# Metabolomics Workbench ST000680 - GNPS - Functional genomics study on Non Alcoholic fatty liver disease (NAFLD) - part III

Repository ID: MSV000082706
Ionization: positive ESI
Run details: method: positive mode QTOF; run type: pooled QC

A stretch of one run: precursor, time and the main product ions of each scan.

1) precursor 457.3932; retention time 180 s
**Minor** 440.278 421.362 323.229 422.359 408.361
**Major** 457.394 59.061 440.363 440.402

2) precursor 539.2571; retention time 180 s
**Minor** 225.063 371.095 356.075 223.067 504.429 504.414 283.048 521.447 447.124
**Major** 539.252 357.070 522.435 373.105 483.191 522.416 269.003 159.079 355.070 281.053 267.001 521.416 372.107

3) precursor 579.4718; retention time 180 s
**Major** 301.141

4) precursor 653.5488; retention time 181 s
**Minor** 637.299 593.305 59.063 636.348 636.315 609.209 593.388 600.493 375.328
**Major** 653.542

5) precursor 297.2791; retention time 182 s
**Minor** 297.278 205.083 281.050 247.245 248.989
**Major** 149.023 150.026 280.163 206.090

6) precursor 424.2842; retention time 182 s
**Minor** 407.347 239.139 389.294 266.143 195.120
**Major** 323.226 424.285 237.146 407.371

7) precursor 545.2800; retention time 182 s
**Minor** 183.041 379.106 165.032
**Major** 435.168 545.281 229.004

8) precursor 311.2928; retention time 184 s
**Minor** 294.201 266.187 279.264 221.112 277.181 137.095 81.072 294.216 71.089 275.210 121.104 279.227 150.026 95.085
**Major** 311.297

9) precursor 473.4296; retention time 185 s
**Minor** 219.174 301.150 220.179 456.338
**Major** 59.063 473.436 88.111 420.393

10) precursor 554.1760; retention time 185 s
**Minor** 223.062 281.053 266.996 537.151 207.030 519.141 297.081 445.126
**Major** 371.103 355.070 554.176

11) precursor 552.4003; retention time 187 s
**Minor** 119.083 266.999 59.061 494.233 277.216 476.221 163.111 535.377 60.083 133.064
**Major** 552.396 535.343 184.074

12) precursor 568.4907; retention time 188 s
**Minor** 497.452 551.479 355.077 551.331 533.427 265.217 551.247 527.195 533.488 515.421
**Major** 533.458 568.489 551.455 515.445

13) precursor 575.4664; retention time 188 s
**Minor** 279.157 280.164 557.461 149.026 206.091 540.075 205.083 150.027 403.355 461.380 199.023 384.941 296.181 521.439 119.080 329.244 285.217 431.367 161.126
**Major** 575.462

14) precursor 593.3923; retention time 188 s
**Minor** 575.453 404.380 307.099 531.214 307.125 276.271 89.061
**Major** 576.480 363.168 558.459 475.324 540.450 576.464 419.249 279.233 558.438

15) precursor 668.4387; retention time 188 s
**Minor** 633.471 608.483 615.472 324.219 310.207 606.222 59.060 279.165 632.521
**Major** 668.447

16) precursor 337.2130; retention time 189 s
**Minor** 279.085 320.265
**Major** 59.062 337.218

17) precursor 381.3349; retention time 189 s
**Minor** 252.059 103.081 364.231 175.148 149.127 59.068
**Major** 102.130 381.337 103.131 363.328

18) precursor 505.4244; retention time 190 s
**Minor** 393.197 324.241 59.064 133.098 325.229 324.224 311.206 159.119 487.373 431.350 291.231
**Major** 385.247 445.273 488.391 445.301 310.209 488.270

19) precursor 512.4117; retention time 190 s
**Minor** 477.398 327.193 59.062 477.433 168.056 133.085 57.071 477.283 477.326 109.099
**Major** 512.416 495.397

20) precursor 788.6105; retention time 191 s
**Minor** 636.510 444.258 771.587 503.191 310.217 668.532 770.555 444.300 728.464 384.256 771.612 504.216 668.551 504.184 785.974 654.517
**Major** 443.270 728.541 444.274 184.073 309.210 770.524

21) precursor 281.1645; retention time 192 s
**Minor** 207.090 206.088
**Major** 151.028 150.026 149.023 281.165

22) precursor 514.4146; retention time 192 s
**Minor** 497.394 454.242 443.402 429.365 403.013 341.025 497.370 207.165 461.388 135.068 125.021 181.087 197.083
**Major** 403.038 419.058 479.418 479.113 341.003 113.064 514.410 479.368 135.058

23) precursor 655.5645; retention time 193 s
**Minor** 581.250 526.182 59.063
**Major** 638.305 655.561 582.252

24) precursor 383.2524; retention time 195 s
**Major** 323.226 383.249

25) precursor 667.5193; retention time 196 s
**Minor** 309.205 383.251 309.221 341.233
**Major** 667.514 323.226 607.497

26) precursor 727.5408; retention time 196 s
**Minor** 323.227 443.267 309.209 727.535 383.247 668.400
**Major** 667.520 607.499

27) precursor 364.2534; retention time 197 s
**Minor** 364.249 347.307 341.231 329.295 329.280
**Major** 323.225

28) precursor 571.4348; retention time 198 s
**Minor** 500.451 293.138 527.228 554.479 518.450 319.216 536.499 460.025 445.228 293.213 511.341 329.259 286.978 554.340 511.286 518.484 273.193 59.059 81.067 291.190
**Major** 571.435

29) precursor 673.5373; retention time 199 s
**Minor** 637.445 394.293 613.443 389.267 483.374 394.325 367.264 613.405 394.307 301.133 468.377 395.289 382.211
**Major** 329.246 613.502 395.311 638.472 613.477 656.254 637.423

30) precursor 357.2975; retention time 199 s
**Minor** 340.248 340.269 304.303 59.061
**Major** 340.331 316.183

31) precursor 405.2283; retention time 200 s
**Minor** 364.240 237.233 59.063 346.218 388.334 370.318
**Major** 323.227 405.228

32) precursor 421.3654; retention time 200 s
**Minor** 339.208 143.119 389.301 363.222 317.281 143.159 368.344 326.033 211.148 59.066 380.232
**Major** 421.362

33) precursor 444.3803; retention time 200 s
**Minor** 324.233 323.219 395.305 384.251 384.267 427.384 381.378 427.358 409.318 391.350 377.300 427.344 409.365 395.338 74.100
**Major** 444.378 59.062

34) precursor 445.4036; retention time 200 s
**Minor** 428.395 427.379 385.238 165.087 341.001 323.239 428.374 410.366 404.253 74.099 220.971
**Major** 59.063 427.350 325.234

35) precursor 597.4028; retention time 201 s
**Minor** 562.496 579.496 319.221 580.368 544.463 524.340
**Major** 219.174 597.406

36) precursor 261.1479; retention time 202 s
**Minor** 59.062 123.081
**Major** 158.989 98.971 226.194 98.979 99.980

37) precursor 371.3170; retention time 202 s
**Minor** 111.043 101.059 59.063 88.113 57.074 83.051 55.057
**Major** 371.318 129.054 259.192 241.179 147.066

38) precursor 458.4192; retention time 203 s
**Minor** 441.363 409.350 409.324 423.375 391.341 315.174 391.366 373.330 149.134 147.076 423.355 153.016 155.105
**Major** 458.415 88.113 441.338

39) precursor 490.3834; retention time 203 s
**Minor** 100.112 441.315 473.340 111.042 432.348
**Major** 455.336 490.388 313.278

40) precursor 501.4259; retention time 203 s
**Minor** 448.438 323.230 59.063 465.364 484.394 405.237
**Major** 501.420 111.091

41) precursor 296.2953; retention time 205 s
**Minor** 279.157 205.086 296.293
**Major** 149.022

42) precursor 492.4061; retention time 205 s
**Minor** 475.284 475.317 391.288 432.241 315.286 457.354 456.219 391.276 475.189
**Major** 102.128 492.410

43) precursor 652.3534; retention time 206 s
**Minor** 88.111 617.531
**Major** 652.353

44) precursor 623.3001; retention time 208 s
**Minor** 59.063 563.223 605.510 563.197 301.151 479.302
**Major** 623.299

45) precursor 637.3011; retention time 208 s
**Minor** 353.181 525.193 177.110 133.083 89.061 464.010 581.288 542.049 620.432 341.346 337.024 393.081 265.165 502.824 393.119 221.145 463.989 529.340 337.009
**Major** 628.956 581.247 526.010

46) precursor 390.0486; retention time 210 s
**Minor** 372.315 355.201 149.014 161.132 242.179 373.164 349.158 341.278 150.031 309.282 373.231 97.063 95.082
**Major** 349.062 223.203 355.273 373.331 149.043 129.051 372.305 149.024 279.143

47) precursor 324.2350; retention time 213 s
**Minor** 112.075 149.022 146.063 279.158 205.086 264.269 123.116 294.279 69.072 289.162 242.244 186.091 264.170 279.094 223.114 307.255 289.193 115.079 83.084
**Major** 324.233

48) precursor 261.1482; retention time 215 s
**Minor** 159.994
**Major** 140.001 98.977 159.036 158.992 141.010 220.051 201.025

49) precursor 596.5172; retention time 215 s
**Minor** 596.524 389.373 525.486 525.457 171.095
**Major** 561.488 579.496 543.474

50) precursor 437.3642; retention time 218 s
**Minor** 149.022 395.143 280.152 377.196 401.340 256.971 221.238 217.064 160.992 420.330 419.363 279.053 405.370 167.030 405.326
**Major** 377.127 261.044 392.292 420.378 419.349

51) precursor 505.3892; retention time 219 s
**Minor** 496.873 447.381 328.300 133.083 314.273 469.409 382.988 445.377 470.389 221.139 362.218 199.130 307.258 231.126 115.086 428.385 89.064
**Major** 429.370 470.358 423.341 59.061

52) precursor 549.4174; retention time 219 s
**Minor** 489.255 133.085 532.443 177.112 317.111 89.060 280.232 516.121 532.252 221.139 385.373 532.466 414.761 406.250 532.298 279.233 252.208 531.432 341.334
**Major** 549.417 540.905

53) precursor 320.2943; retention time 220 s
**Minor** 303.188 159.113 303.142 285.221 157.124 174.937 84.078
**Major** 320.295

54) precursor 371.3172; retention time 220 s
**Minor** 147.064 111.042 241.181 101.059 59.062 355.087 55.058 354.309 81.067 71.086
**Major** 371.312 129.053 354.349 259.190

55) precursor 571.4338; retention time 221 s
**Minor** 413.262 413.276 554.474 518.466 341.338 155.090 508.439 199.125 177.113 562.944 301.144 133.092 500.446 490.465 89.058 59.064 415.046
**Major** 571.433 562.914

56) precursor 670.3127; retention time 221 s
**Minor** 670.305 597.216
**Major** 653.279

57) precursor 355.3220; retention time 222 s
**Minor** 323.300 199.078 59.062 205.078 135.116 123.114 88.113
**Major** 338.347 149.022 323.285 69.072

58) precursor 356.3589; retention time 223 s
**Minor** 321.323 59.062 339.243 249.191 307.263 321.242 88.111 135.121 127.106 161.094 338.336 111.119 303.299 296.957
**Major** 339.328

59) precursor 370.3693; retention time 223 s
**Minor** 370.368 353.291 321.281 353.306
**Major** 353.339

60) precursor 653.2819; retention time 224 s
**Minor** 580.272 524.204 541.164 597.224 597.206 635.322
**Major** 636.327 653.282

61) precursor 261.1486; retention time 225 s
**Minor** 159.993
**Major** 98.977 160.006 158.995 140.999

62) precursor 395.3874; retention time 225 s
**Minor** 151.024 149.024 89.062
**Major** 69.072 255.233 57.074 335.141 123.118 71.090 155.146 151.035 377.340 353.336 81.070

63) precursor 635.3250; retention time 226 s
**Minor** 523.198 618.438 59.063 361.084 279.119 219.172 467.132 163.112 292.231 579.291 241.188 523.217 271.204 215.142
**Major** 635.326 579.264
